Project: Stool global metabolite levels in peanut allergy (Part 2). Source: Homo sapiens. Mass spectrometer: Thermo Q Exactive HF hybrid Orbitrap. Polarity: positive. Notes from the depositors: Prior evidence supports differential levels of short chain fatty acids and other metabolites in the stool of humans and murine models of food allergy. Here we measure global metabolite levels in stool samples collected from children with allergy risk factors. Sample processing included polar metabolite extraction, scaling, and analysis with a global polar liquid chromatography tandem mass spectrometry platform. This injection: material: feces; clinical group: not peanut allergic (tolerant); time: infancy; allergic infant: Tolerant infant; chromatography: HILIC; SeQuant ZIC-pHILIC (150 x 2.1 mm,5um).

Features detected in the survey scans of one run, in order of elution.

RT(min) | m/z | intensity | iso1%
12.65 | 175.0719 | 7.1e5 | -
12.65 | 187.1445 | 3.0e5 | -
12.65 | 146.0817 | 2.1e5 | -
12.65 | 334.1227 | 2.0e5 | -
12.65 | 205.0828 | 1.9e5 | -
12.65 | 219.1696 | 1.5e5 | -
12.65 | 233.1681 | 1.5e5 | -
12.67 | 244.1660 | 8.1e5 | 7
12.67 | 98.0607 | 4.0e5 | -
12.67 | 270.1015 | 3.1e5 | -
12.67 | 315.1534 | 2.8e5 | 16
12.67 | 315.1564 | 2.5e5 | 18
12.67 | 301.1522 | 1.9e5 | -
12.67 | 170.0122 | 1.6e5 | -
12.67 | 321.1309 | 1.5e5 | -
12.67 | 263.1601 | 1.4e5 | -
12.69 | 130.0504 | 1.3e5 | -
12.69 | 321.1274 | 1.3e5 | -
12.71 | 301.1491 | 1.6e5 | -
12.73 | 123.0408 | 7.1e5 | -
12.73 | 245.0736 | 2.5e5 | -
12.73 | 223.0917 | 2.4e5 | -
12.73 | 248.1615 | 2.3e5 | 16
12.73 | 248.1595 | 1.9e5 | 19
12.80 | 205.1373 | 6.8e5 | -
12.80 | 175.0830 | 5.1e5 | -
12.80 | 144.9826 | 3.8e5 | -
12.80 | 223.0933 | 2.3e5 | -
12.80 | 272.1341 | 2.2e5 | -
12.80 | 74.0608 | 1.4e5 | -
12.82 | 343.1733 | 8.1e5 | 8
12.82 | 275.1719 | 5.2e5 | 9
12.82 | 245.0752 | 3.6e5 | 8
12.84 | 202.0692 | 2.5e5 | -
12.84 | 272.1364 | 2.4e5 | 9
12.88 | 174.1686 | 5.5e5 | -
12.88 | 206.1394 | 2.3e5 | -
12.90 | 170.1655 | 2.6e5 | -
12.90 | 224.1135 | 2.5e5 | -
12.90 | 233.1501 | 2.3e5 | -
12.94 | 233.1505 | 1.6e5 | -
12.96 | 205.1188 | 2.0e5 | -
12.96 | 262.1523 | 1.3e5 | -
13.01 | 89.1080 | 3.5e5 | -
13.01 | 262.1499 | 1.4e5 | -
13.03 | 146.1543 | 6.0e5 | 4
13.03 | 171.1131 | 4.4e5 | -
13.03 | 144.9826 | 3.9e5 | -
13.03 | 146.1181 | 3.7e5 | -
13.05 | 152.1285 | 5.9e5 | -
13.05 | 147.0768 | 3.3e5 | -
13.05 | 81.0535 | 1.9e5 | -
13.08 | 156.0772 | 6.5e5 | 3
13.08 | 522.2033 | 4.0e5 | 18
13.08 | 289.1494 | 2.5e5 | -
13.08 | 145.1341 | 1.6e5 | -
13.08 | 173.1292 | 1.4e5 | -
13.10 | 234.1452 | 5.8e5 | 5
13.10 | 289.1518 | 2.2e5 | -
13.14 | 261.1561 | 4.4e5 | 8
13.25 | 262.1402 | 6.3e5 | 5
13.25 | 258.1452 | 4.2e5 | 9
13.25 | 213.0988 | 3.2e5 | 7
13.25 | 275.1726 | 1.4e5 | -
13.27 | 123.0408 | 7.5e5 | -
13.27 | 204.0870 | 7.3e5 | 4
13.27 | 201.1237 | 2.9e5 | 9
13.27 | 489.1836 | 2.1e5 | -
13.27 | 180.0450 | 1.3e5 | -
13.29 | 276.1921 | 7.7e5 | 9
13.29 | 146.1179 | 4.0e5 | -
13.29 | 116.1074 | 3.9e5 | -
13.29 | 230.1870 | 3.0e5 | -
13.29 | 146.9808 | 1.5e5 | -
13.29 | 101.0604 | 1.4e5 | -
13.29 | 507.2095 | 1.3e5 | 29
13.31 | 489.1798 | 1.7e5 | -
13.33 | 147.1131 | 1.8e5 | -
13.35 | 191.0666 | 3.6e5 | -
13.35 | 304.1625 | 2.7e5 | 10
13.35 | 304.1603 | 2.4e5 | 11
13.38 | 128.1074 | 7.9e5 | -
13.38 | 512.1664 | 4.8e5 | 18
13.38 | 249.1810 | 3.5e5 | 10
13.38 | 262.1407 | 1.9e5 | -
13.38 | 304.2240 | 1.4e5 | 21
13.40 | 233.1501 | 3.5e5 | 12
13.40 | 162.1320 | 1.3e5 | -
13.42 | 214.0913 | 1.7e5 | -
13.42 | 216.1708 | 1.6e5 | 10
13.42 | 527.1612 | 1.4e5 | 27
13.42 | 383.2303 | 1.3e5 | 20
13.44 | 286.1506 | 7.3e5 | 9
13.44 | 276.1910 | 5.1e5 | -
13.44 | 233.1489 | 2.9e5 | 15
13.44 | 304.2216 | 1.4e5 | 19
13.44 | 383.2269 | 1.3e5 | 20
13.46 | 148.0970 | 5.0e5 | -
13.46 | 244.1286 | 3.5e5 | 13
13.46 | 347.2298 | 1.5e5 | -
13.49 | 276.1553 | 8.0e5 | 9
13.49 | 159.1846 | 6.9e5 | -
13.49 | 347.2272 | 2.2e5 | -
13.49 | 353.2084 | 1.4e5 | 30
13.51 | 220.1370 | 1.7e5 | -
13.51 | 331.2353 | 1.6e5 | -
13.51 | 568.1826 | 1.6e5 | -
13.53 | 103.1236 | 3.1e5 | -
13.53 | 331.2323 | 1.8e5 | -
13.55 | 244.1302 | 3.2e5 | -
13.55 | 248.1443 | 2.0e5 | -
13.55 | 940.3784 | 1.6e5 | 86
13.55 | 166.0648 | 1.4e5 | -
13.55 | 166.1210 | 1.3e5 | -
13.55 | 279.1567 | 1.3e5 | -
13.58 | 279.1536 | 1.5e5 | -
13.60 | 123.0406 | 5.7e5 | -
13.60 | 178.1440 | 3.3e5 | -
13.60 | 163.1330 | 2.7e5 | -
13.60 | 471.2205 | 2.4e5 | -
13.63 | 145.1339 | 2.2e5 | -
13.63 | 97.9919 | 2.0e5 | -
13.65 | 213.0988 | 2.2e5 | -
13.65 | 166.1074 | 1.8e5 | -
13.65 | 86.0605 | 1.4e5 | -
13.67 | 272.1340 | 3.3e5 | -
13.67 | 159.5899 | 3.3e5 | -
13.67 | 159.1778 | 2.6e5 | -
13.67 | 236.1842 | 2.3e5 | -
13.67 | 107.8742 | 1.7e5 | -
13.70 | 163.1330 | 3.0e5 | -
13.70 | 90.0919 | 1.9e5 | -
13.72 | 272.1361 | 2.6e5 | -
13.72 | 156.0771 | 2.1e5 | -
13.72 | 159.7771 | 1.7e5 | -
13.75 | 159.1235 | 4.3e5 | -
13.78 | 158.6748 | 6.3e5 | -
13.78 | 159.6258 | 5.7e5 | -
13.78 | 171.1489 | 2.4e5 | -
13.78 | 334.1247 | 2.3e5 | -
13.78 | 69.0703 | 1.5e5 | -
13.80 | 203.1392 | 5.8e5 | -
13.80 | 158.7102 | 5.1e5 | -
13.80 | 159.5901 | 4.3e5 | -
13.80 | 181.1311 | 4.3e5 | -
13.80 | 354.2840 | 2.8e5 | -
13.80 | 158.8733 | 2.4e5 | -
13.80 | 527.1546 | 1.8e5 | -
13.80 | 107.8762 | 1.5e5 | -
13.83 | 152.1283 | 3.8e5 | -
13.83 | 256.0475 | 2.5e5 | -
13.85 | 300.3453 | 2.8e5 | -
13.85 | 159.4253 | 2.2e5 | -
13.87 | 318.2924 | 5.6e5 | -
13.87 | 203.1396 | 3.9e5 | -
13.89 | 159.0771 | 8.0e5 | -
13.89 | 181.1311 | 4.7e5 | -
13.89 | 166.0866 | 2.3e5 | -
13.89 | 319.1123 | 2.1e5 | -
13.89 | 497.1456 | 1.9e5 | -
13.89 | 158.8188 | 1.7e5 | -
13.92 | 158.7103 | 3.9e5 | -
13.92 | 159.7771 | 2.3e5 | -
13.92 | 146.9804 | 1.5e5 | -
13.94 | 69.0705 | 2.0e5 | -
13.96 | 103.1235 | 7.9e5 | -
13.96 | 690.2123 | 2.8e5 | 20
13.96 | 463.2240 | 2.5e5 | -
13.96 | 96.2229 | 1.4e5 | -
13.98 | 159.1704 | 5.5e5 | -
13.98 | 152.1283 | 3.5e5 | -
13.98 | 168.0293 | 2.9e5 | -
13.98 | 171.1491 | 2.5e5 | -
13.98 | 158.5251 | 2.4e5 | -
13.98 | 335.1568 | 2.3e5 | -
13.98 | 325.1117 | 1.9e5 | -
13.98 | 116.0709 | 1.7e5 | -
14.01 | 463.2194 | 3.0e5 | -
14.01 | 159.1223 | 2.9e5 | -
14.01 | 144.9823 | 2.4e5 | -
14.01 | 213.0982 | 2.3e5 | -
14.01 | 667.2283 | 2.0e5 | -
14.01 | 405.2856 | 1.9e5 | -
14.01 | 219.1348 | 1.7e5 | -
14.01 | 159.2278 | 1.7e5 | -
14.01 | 166.0864 | 1.6e5 | -
14.03 | 689.2100 | 7.3e5 | -
14.03 | 300.3367 | 3.9e5 | -
14.03 | 277.1017 | 3.6e5 | -
14.03 | 86.0603 | 2.6e5 | -
14.03 | 85.0290 | 2.2e5 | -
14.03 | 107.8705 | 1.4e5 | -
14.05 | 277.1033 | 4.0e5 | -
14.05 | 160.1894 | 2.5e5 | -
14.05 | 342.1381 | 2.0e5 | -
14.05 | 189.1598 | 1.6e5 | -
14.05 | 156.0769 | 1.4e5 | -
14.05 | 69.0706 | 1.3e5 | -
14.05 | 158.8735 | 1.3e5 | -
14.07 | 159.2212 | 4.1e5 | -
